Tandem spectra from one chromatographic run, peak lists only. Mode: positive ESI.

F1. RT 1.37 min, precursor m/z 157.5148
63.9986:4  79.0219:100  80.0253:4  86.0042:3  107.0003:9  116.0055:24  125.0105:3

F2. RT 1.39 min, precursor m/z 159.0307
55.9354:24  61.0117:2  63.9987:4  65.9945:4  72.9380:6  79.0221:100  81.0178:95  86.0045:4  88.9692:3  89.9405:3  90.9484:5  107.0005:13  107.9509:4  107.9982:4  108.9967:2  116.0057:32  117.0035:9  117.9599:3  118.0020:5  125.9613:3  128.9511:20  135.9456:10  146.9616:10  153.9561:6

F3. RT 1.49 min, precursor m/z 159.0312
55.9354:40  61.0117:2  63.9988:5  65.9945:3  72.9381:10  76.9340:2  76.9992:2  79.0221:100  81.0179:96  86.0043:4  88.9691:6  89.9407:3  90.9484:9  105.9355:2  107.0005:16  107.9509:5  107.9981:4  114.9721:2  116.0058:34  117.0037:9  117.9598:4  118.0023:5  125.0111:2  125.9614:5  128.9511:32  135.9456:15  146.9616:18  153.9562:10

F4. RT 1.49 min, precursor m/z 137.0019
56.9657:3  62.0194:3  67.9939:2  76.9991:16  79.0218:4  81.0706:6  86.0043:47  95.0095:10  95.0862:2  97.9946:5  107.0005:46  107.9899:2  108.9951:4  116.0057:100  120.0021:5  125.0106:10

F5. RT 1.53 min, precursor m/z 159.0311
55.9353:38  63.0073:2  63.9985:4  65.9943:4  72.9379:12  73.9457:3  76.9990:3  79.0219:100  81.0177:97  86.0042:6  88.9691:5  89.9404:4  90.9483:10  107.0003:21  107.9509:6  107.9982:4  108.9968:3  114.9718:2  116.0055:54  117.0030:9  117.9596:5  118.0018:6  125.0106:5  125.9616:5  128.9509:31  135.9454:14  146.9614:18  153.9559:11

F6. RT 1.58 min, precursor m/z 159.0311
55.9354:47  63.9986:4  65.9945:4  71.9301:2  72.9379:13  73.9459:3  79.0220:100  81.0177:97  86.0043:8  88.9690:6  89.9404:4  90.9483:10  95.0096:3  105.9355:2  107.0004:21  107.9509:6  107.9984:3  114.9720:3  116.0056:56  117.0031:9  117.9600:6  118.0019:8  125.0104:3  125.9614:6  128.9509:41  135.9454:20  146.9614:24  153.9559:12

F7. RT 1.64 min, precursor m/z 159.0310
55.9353:59  65.9943:3  72.9379:19  73.9459:4  76.9336:3  79.0219:100  81.0177:97  86.0041:6  88.9690:9  89.9406:7  90.9482:12  105.9351:3  107.0003:21  107.9508:7  107.9981:4  108.9965:3  114.9715:3  116.0055:58  117.0033:9  117.9350:3  117.9597:6  118.0019:5  125.0103:3  125.9610:8  128.9508:48  135.9453:23  146.9612:26  153.9558:15

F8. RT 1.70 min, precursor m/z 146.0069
56.9656:3  62.0194:12  76.9990:13  79.0218:9  86.0042:22  95.0095:6  97.9949:3  107.0003:38  113.9887:5  115.9821:2  116.0055:100  118.0654:13  118.9675:7  122.9937:3  125.0108:8

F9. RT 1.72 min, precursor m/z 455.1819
60.9947:2  207.9317:2  307.1072:54  308.1153:14  308.1758:3  365.1097:4  367.1284:34  395.1588:24  425.1354:3  435.4980:2  455.1796:100

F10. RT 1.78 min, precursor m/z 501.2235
173.0840:4  188.1067:3  194.0806:2  214.0873:3  216.1019:11  224.9527:2  230.9952:2  232.0968:100  232.1202:3  300.7792:2  353.1882:3  370.3439:2  381.1812:3  423.1921:3  441.2007:22  501.2218:81

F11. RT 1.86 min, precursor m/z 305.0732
113.0602:4  171.0329:14  189.0436:5  209.0484:12  227.0592:59  245.0698:100  263.0804:52  305.0755:14

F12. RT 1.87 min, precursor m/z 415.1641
171.0330:7  209.0486:10  227.0591:47  245.0697:100  263.0805:45  415.1637:51

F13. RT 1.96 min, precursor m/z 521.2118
105.0702:2  122.0599:2  133.0646:7  135.0678:2  136.0755:75  137.0833:7  148.0753:2  163.0626:6  164.0702:11  167.0699:15  178.0859:3  194.0806:3  202.1225:2  208.0956:2  212.0910:7  252.0860:73  254.1018:3  269.1133:2  281.1123:3  282.0988:4  300.1464:2  342.1201:7  359.1583:2  373.1783:3  401.1698:10  419.1796:2  461.1910:42  521.2117:100

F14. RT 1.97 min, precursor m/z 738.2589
95.0495:3  106.0657:3  132.0806:3  133.0519:4  134.0597:19  148.0753:14  158.0598:32  176.0704:76  186.0544:9  194.0808:100  204.0652:34  213.0904:7  222.0758:9  231.1014:3  250.1056:3  259.0953:2  363.8837:2  480.2982:2  650.2398:2  692.2501:3  710.2623:44  720.2466:12  738.2579:39

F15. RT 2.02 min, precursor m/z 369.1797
60.0451:3  93.0702:13  107.0732:3  118.0647:3  130.0650:2  132.0805:11  135.1041:4  146.0596:2  158.0597:5  160.0753:84  165.0907:2  369.1797:100

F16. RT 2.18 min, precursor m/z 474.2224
153.0545:28  188.0705:27  190.0860:9  217.0979:3  267.1488:3  307.1445:6  323.1385:10  341.1500:3  351.1344:3  401.1704:9  429.1652:100  474.2226:7

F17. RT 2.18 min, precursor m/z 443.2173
82.0656:2  158.0962:100  174.0911:8  267.1851:99  282.1327:2  367.2015:19  383.1960:3  426.2149:4  443.2170:69

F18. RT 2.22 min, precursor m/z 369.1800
132.0802:3  144.0800:3  156.0804:5  158.0594:1  160.0753:13  167.0698:2  170.0961:18  184.0986:8  197.1066:5  198.1142:1  208.0961:9  209.1066:3  221.1071:9  223.1222:23  224.1289:4  249.1380:1  251.1535:9  265.0960:2  293.1634:2  295.1456:1  309.1585:1  323.1756:1  337.1127:1  337.1535:30  351.1251:1  351.1692:43  352.1770:44  369.1799:100

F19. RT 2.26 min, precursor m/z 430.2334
130.0652:3  135.0803:5  136.0756:11  148.0755:12  150.0913:10  152.1073:3  174.0545:6  178.0858:8  180.1016:16  206.0809:55  218.0807:3  238.1067:9  250.1067:2  309.1591:3  311.1377:6  325.1545:4  335.1395:5  353.1488:37  367.1651:7  385.1753:100  430.2335:5

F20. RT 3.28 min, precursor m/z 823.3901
84.9623:3  112.0758:7  124.0757:5  144.0806:100  168.0807:7  196.0762:4  202.0867:4  222.1131:7  228.1009:5  255.1487:17  258.1142:4  272.1269:8  276.9550:4  571.0519:4  823.3899:98

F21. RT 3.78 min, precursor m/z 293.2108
55.0551:25  67.0550:42  69.0705:21  79.0550:26  81.0704:48  83.0860:17  91.0549:25  93.0703:37  95.0496:41  95.0859:40  105.0702:25  107.0492:21  107.0858:31  109.0650:20  109.1013:20  111.0806:25  119.0857:36  121.1011:20  131.0857:16  133.1010:19  137.0962:24  145.1011:17  147.1158:19  149.0961:27  151.1113:23  163.1114:23  275.2002:100  293.2102:74

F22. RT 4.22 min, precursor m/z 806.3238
132.0811:8  160.0759:22  178.0865:42  188.0698:5  206.0815:100  788.3127:13  806.3233:19

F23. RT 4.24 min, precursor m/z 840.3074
105.0341:8  132.0810:8  160.0757:23  178.0863:46  188.0706:2  206.0813:100  822.2944:12  840.3068:18

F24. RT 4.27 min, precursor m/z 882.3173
105.0342:3  132.0810:7  160.0759:15  178.0865:34  206.0814:100  864.3094:7  882.3177:8

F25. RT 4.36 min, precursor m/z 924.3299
105.0341:9  117.0577:2  132.0812:13  160.0761:26  178.0867:51  188.0712:3  206.0816:100  906.3177:16  924.3295:21

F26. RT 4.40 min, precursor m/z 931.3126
105.0339:12  106.0297:2  132.0812:12  160.0761:26  178.0867:40  188.0716:14  206.0815:100  913.2981:9  931.3112:33

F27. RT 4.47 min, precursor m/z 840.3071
105.0340:8  132.0809:12  160.0759:24  178.0867:43  205.1371:2  206.0814:100  470.2045:2  822.2880:9  840.3050:23

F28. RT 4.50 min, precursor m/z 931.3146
105.0344:7  124.0398:3  132.0812:15  160.0761:28  178.0868:53  188.0716:8  206.0817:100  913.3027:13  931.3132:24

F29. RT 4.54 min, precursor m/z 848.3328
132.0810:9  160.0758:24  178.0863:47  188.0706:5  206.0813:100  377.4630:3  830.3211:14  848.3298:15

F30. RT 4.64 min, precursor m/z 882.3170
105.0338:8  132.0807:13  160.0755:22  178.0862:49  188.0702:3  206.0811:100  864.3057:12  882.3138:16

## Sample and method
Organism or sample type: Carissa bispinosa
Acquired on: Q Exactive
Preparation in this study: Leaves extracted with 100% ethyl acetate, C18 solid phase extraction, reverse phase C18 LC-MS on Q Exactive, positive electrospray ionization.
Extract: ethyl acetate (100%)
Method: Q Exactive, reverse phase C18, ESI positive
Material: leaves
Project: sdiv ecometabolomics toydataset
